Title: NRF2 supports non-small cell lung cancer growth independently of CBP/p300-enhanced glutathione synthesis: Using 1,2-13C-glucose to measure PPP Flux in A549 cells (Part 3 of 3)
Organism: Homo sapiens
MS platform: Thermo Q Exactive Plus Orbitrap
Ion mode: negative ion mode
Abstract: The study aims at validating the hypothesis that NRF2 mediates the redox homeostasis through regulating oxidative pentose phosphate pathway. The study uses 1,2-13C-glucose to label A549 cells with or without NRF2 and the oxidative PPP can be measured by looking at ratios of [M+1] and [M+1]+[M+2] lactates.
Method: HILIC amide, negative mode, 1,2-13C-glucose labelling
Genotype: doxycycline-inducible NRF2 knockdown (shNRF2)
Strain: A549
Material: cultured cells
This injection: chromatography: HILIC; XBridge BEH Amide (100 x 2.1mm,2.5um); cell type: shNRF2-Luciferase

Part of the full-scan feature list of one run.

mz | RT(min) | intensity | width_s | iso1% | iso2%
441.048 | 4.57 | 2.3e6 | 2 | 39 | -
337.063 | 4.57 | 2.2e6 | 2 | - | -
103.058 | 4.57 | 1.8e6 | 2 | - | -
605.054 | 4.57 | 1.6e6 | 2 | - | -
339.069 | 4.57 | 1.5e6 | 2 | - | -
361.052 | 4.57 | 1.5e6 | 2 | 37 | -
687.057 | 4.57 | 1.2e6 | 2 | - | -
525.058 | 4.57 | 1.2e6 | 2 | - | -
497.094 | 4.57 | 1.1e6 | 2 | 35 | -
443.055 | 4.57 | 1.1e6 | 2 | 36 | -
317.088 | 4.57 | 1.0e6 | 2 | - | -
338.067 | 4.57 | 8.5e5 | 1 | - | -
689.063 | 4.57 | 6.5e5 | 2 | - | -
60.017 | 4.57 | 4.3e5 | 5 | - | -
64.228 | 4.57 | 4.2e5 | 2 | - | -
185.118 | 4.57 | 3.8e5 | 3 | - | -
98.023 | 4.57 | 3.2e5 | 3 | - | -
564.028 | 4.58 | 2.1e6 | 3 | 31 | 28
238.022 | 4.58 | 1.4e6 | 2 | - | -
607.061 | 4.58 | 8.1e5 | 2 | - | -
104.061 | 4.58 | 7.4e5 | 2 | - | -
172.040 | 4.58 | 7.1e5 | 3 | - | -
256.091 | 4.58 | 5.7e5 | 3 | - | -
648.037 | 4.58 | 5.0e5 | 2 | - | -
660.047 | 4.58 | 4.1e6 | 3 | 40 | 37
336.047 | 4.58 | 7.1e5 | 2 | - | -
728.034 | 4.58 | 6.5e5 | 2 | - | -
181.009 | 4.58 | 5.6e5 | 2 | - | -
824.053 | 4.58 | 4.6e5 | 3 | - | -
131.081 | 4.58 | 4.0e5 | 2 | - | -
742.050 | 4.59 | 1.8e6 | 3 | 38 | -
158.911 | 4.59 | 3.8e5 | 2 | - | -
118.968 | 4.59 | 3.6e5 | 4 | - | -
223.127 | 4.59 | 6.0e5 | 7 | - | -
469.358 | 4.59 | 5.0e5 | 6 | - | -
174.088 | 4.59 | 3.8e5 | 2 | - | -
79.450 | 4.60 | 6.0e5 | 3 | - | -
135.029 | 4.60 | 3.2e5 | 4 | - | -
68.781 | 4.60 | 3.3e5 | 2 | - | -
161.045 | 4.61 | 4.3e6 | 3 | - | -
553.037 | 4.61 | 2.8e6 | 4 | 16 | -
222.062 | 4.61 | 1.4e6 | 3 | - | -
702.027 | 4.61 | 8.6e5 | 3 | - | -
125.023 | 4.61 | 7.7e5 | 3 | - | -
101.023 | 4.61 | 4.5e5 | 2 | - | -
318.069 | 4.61 | 3.7e5 | 2 | - | -
223.004 | 4.61 | 3.5e5 | 3 | - | -
212.090 | 4.61 | 3.4e5 | 2 | - | -
716.043 | 4.61 | 3.7e6 | 4 | 29 | -
70.338 | 4.61 | 1.7e6 | 3 | - | -
783.027 | 4.61 | 1.1e6 | 4 | - | -
222.912 | 4.61 | 7.2e5 | 5 | - | -
70.450 | 4.61 | 3.5e5 | 2 | - | -
154.061 | 4.62 | 3.4e6 | 6 | - | -
87.007 | 4.62 | 2.0e6 | 3 | - | -
99.008 | 4.62 | 7.0e5 | 2 | - | -
879.044 | 4.62 | 6.6e5 | 3 | - | -
701.024 | 4.62 | 4.4e6 | 4 | - | -
797.042 | 4.62 | 3.0e6 | 4 | - | -
304.851 | 4.62 | 1.1e6 | 4 | - | -
386.781 | 4.62 | 9.1e5 | 4 | - | -
605.004 | 4.62 | 8.8e5 | 4 | - | -
68.781 | 4.62 | 3.6e5 | 1 | - | -
305.005 | 4.62 | 1.5e6 | 4 | - | -
61.338 | 4.62 | 6.1e5 | 2 | - | -
117.258 | 4.62 | 3.8e5 | 4 | - | -
61.227 | 4.63 | 3.7e6 | 2 | - | -
646.031 | 4.63 | 2.3e6 | 2 | - | -
386.006 | 4.63 | 1.1e6 | 2 | - | -
468.009 | 4.63 | 1.0e6 | 2 | - | -
687.008 | 4.63 | 7.9e5 | 4 | - | -
79.450 | 4.63 | 7.6e5 | 2 | - | -
135.039 | 4.63 | 6.8e5 | 2 | - | -
550.012 | 4.63 | 5.6e5 | 2 | - | -
308.031 | 4.63 | 5.0e5 | 5 | - | -
482.025 | 4.63 | 3.9e6 | 2 | 26 | 28
564.028 | 4.63 | 3.3e6 | 2 | 34 | 24
214.033 | 4.63 | 3.2e6 | 2 | 15 | -
154.011 | 4.63 | 2.1e6 | 2 | - | -
728.035 | 4.63 | 1.2e6 | 2 | 54 | -
304.003 | 4.63 | 1.0e6 | 2 | - | -
485.004 | 4.63 | 9.1e5 | 3 | - | -
810.037 | 4.63 | 6.4e5 | 1 | - | -
648.038 | 4.63 | 6.1e5 | 1 | - | -
89.042 | 4.63 | 3.7e5 | 2 | - | -
280.979 | 4.63 | 3.4e5 | 4 | - | -
221.999 | 4.64 | 1.3e6 | 2 | - | -
95.980 | 4.64 | 4.5e5 | 6 | - | -
469.362 | 4.64 | 4.5e5 | 3 | - | -
144.024 | 4.64 | 3.0e5 | 3 | - | -
134.036 | 4.64 | 3.1e6 | 2 | - | -
236.065 | 4.64 | 1.8e6 | 3 | - | -
305.198 | 4.64 | 9.4e5 | 3 | - | -
798.045 | 4.64 | 9.2e5 | 4 | - | -
387.276 | 4.64 | 8.7e5 | 3 | - | -
647.034 | 4.64 | 7.7e5 | 2 | - | -
632.015 | 4.64 | 6.7e5 | 2 | - | -
223.128 | 4.64 | 6.7e5 | 3 | - | -
200.017 | 4.64 | 5.1e5 | 2 | - | -
126.955 | 4.64 | 5.0e5 | 2 | - | -
181.009 | 4.64 | 4.0e5 | 2 | - | -
141.011 | 4.65 | 4.5e6 | 3 | - | -
141.003 | 4.65 | 1.2e6 | 2 | - | -
141.025 | 4.65 | 1.0e6 | 3 | - | -
139.805 | 4.65 | 3.6e5 | 2 | - | -
714.956 | 4.65 | 1.7e6 | 1 | - | -
550.950 | 4.65 | 1.5e6 | 1 | - | -
796.958 | 4.65 | 7.1e5 | 1 | - | -
127.047 | 4.65 | 6.8e5 | 4 | - | -
459.960 | 4.65 | 6.5e5 | 1 | - | -
432.948 | 4.66 | 3.8e6 | 2 | 10 | -
514.951 | 4.66 | 2.8e6 | 2 | - | -
141.024 | 4.66 | 2.0e6 | 2 | - | -
528.925 | 4.66 | 1.8e6 | 1 | - | -
670.908 | 4.66 | 1.7e6 | 1 | - | -
640.897 | 4.66 | 1.6e6 | 1 | - | -
569.927 | 4.66 | 1.5e6 | 1 | - | -
574.889 | 4.66 | 1.3e6 | 1 | - | -
692.974 | 4.66 | 1.3e6 | 1 | - | -
596.955 | 4.66 | 1.1e6 | 1 | - | -
752.911 | 4.66 | 8.2e5 | 1 | - | -
468.945 | 4.66 | 7.0e5 | 2 | - | -
651.930 | 4.66 | 6.9e5 | 1 | - | -
377.956 | 4.66 | 6.4e5 | 2 | - | -
98.023 | 4.66 | 3.4e5 | 2 | - | -
588.905 | 4.66 | 4.1e6 | 2 | 12 | -
410.883 | 4.66 | 2.2e6 | 2 | - | -
140.960 | 4.66 | 2.1e6 | 3 | - | -
492.886 | 4.66 | 1.8e6 | 2 | - | -
648.843 | 4.66 | 1.6e6 | 1 | - | -
599.896 | 4.66 | 1.4e6 | 1 | - | -
558.894 | 4.66 | 1.0e6 | 1 | - | -
517.893 | 4.66 | 9.4e5 | 1 | - | -
273.971 | 4.66 | 6.9e5 | 3 | - | -
254.926 | 4.66 | 6.6e5 | 2 | - | -
626.861 | 4.66 | 5.9e5 | 2 | - | -
487.924 | 4.66 | 5.4e5 | 1 | - | -
566.839 | 4.66 | 3.6e6 | 2 | - | -
342.979 | 4.66 | 3.1e6 | 2 | - | -
484.920 | 4.66 | 2.9e6 | 2 | - | -
525.838 | 4.66 | 1.8e6 | 1 | - | -
160.961 | 4.66 | 1.8e6 | 2 | - | -
495.869 | 4.66 | 1.7e6 | 1 | - | -
448.839 | 4.66 | 1.2e6 | 2 | - | -
522.876 | 4.66 | 1.1e6 | 2 | - | -
413.866 | 4.66 | 1.1e6 | 1 | - | -
536.870 | 4.66 | 9.2e5 | 1 | - | -
470.821 | 4.66 | 8.9e5 | 2 | - | -
708.780 | 4.66 | 8.6e5 | 2 | - | -
730.845 | 4.66 | 8.5e5 | 2 | - | -
453.056 | 4.66 | 6.2e5 | 1 | - | -
116.927 | 4.66 | 5.3e5 | 1 | - | -
228.949 | 4.66 | 4.8e5 | 2 | - | -
246.960 | 4.67 | 5.1e6 | 3 | - | -
380.935 | 4.67 | 4.8e6 | 2 | - | -
642.751 | 4.67 | 3.2e6 | 1 | - | -
432.844 | 4.67 | 3.1e6 | 1 | - | -
440.831 | 4.67 | 3.1e6 | 1 | - | -
328.880 | 4.67 | 2.9e6 | 2 | - | -
462.813 | 4.67 | 2.7e6 | 1 | - | -
242.965 | 4.67 | 2.6e6 | 2 | - | -
503.814 | 4.67 | 2.5e6 | 1 | - | -
544.774 | 4.67 | 2.4e6 | 1 | - | -
664.733 | 4.67 | 1.9e6 | 1 | - | -
289.049 | 4.67 | 1.9e6 | 2 | - | -
571.781 | 4.67 | 1.7e6 | 1 | - | -
473.845 | 4.67 | 1.7e6 | 1 | - | -
391.842 | 4.67 | 1.7e6 | 1 | - | -
454.867 | 4.67 | 1.6e6 | 1 | - | -
514.805 | 4.67 | 1.6e6 | 2 | - | -
574.785 | 4.67 | 1.5e6 | 1 | - | -
626.777 | 4.67 | 1.5e6 | 2 | - | -
555.806 | 4.67 | 1.5e6 | 1 | - | -
371.053 | 4.67 | 1.3e6 | 1 | - | -
533.783 | 4.67 | 1.3e6 | 1 | - | -
402.833 | 4.67 | 1.2e6 | 2 | - | -
544.857 | 4.67 | 1.1e6 | 2 | - | -
366.919 | 4.67 | 1.0e6 | 2 | - | -
362.841 | 4.67 | 1.0e6 | 2 | - | -
686.798 | 4.67 | 9.9e5 | 2 | - | -
593.763 | 4.67 | 9.7e5 | 1 | - | -
495.828 | 4.67 | 8.0e5 | 1 | - | -
251.989 | 4.67 | 6.7e5 | 3 | - | -
470.904 | 4.67 | 6.5e5 | 2 | - | -
369.860 | 4.67 | 5.5e5 | 1 | - | -
664.817 | 4.67 | 5.3e5 | 2 | - | -
384.822 | 4.67 | 5.0e5 | 2 | - | -
322.918 | 4.67 | 3.6e5 | 2 | - | -
146.945 | 4.67 | 3.6e5 | 2 | - | -
344.899 | 4.67 | 3.3e5 | 2 | - | -
620.769 | 4.67 | 4.8e6 | 2 | - | -
302.903 | 4.67 | 4.0e6 | 2 | - | -
489.819 | 4.67 | 3.4e6 | 1 | - | -
451.822 | 4.67 | 3.1e6 | 1 | - | -
348.987 | 4.67 | 2.2e6 | 2 | - | -
306.898 | 4.67 | 2.2e6 | 2 | - | -
134.036 | 4.67 | 2.2e6 | 2 | - | -
207.046 | 4.67 | 2.0e6 | 2 | - | -
549.799 | 4.67 | 1.9e6 | 2 | - | -
408.925 | 4.67 | 1.9e6 | 1 | - | -
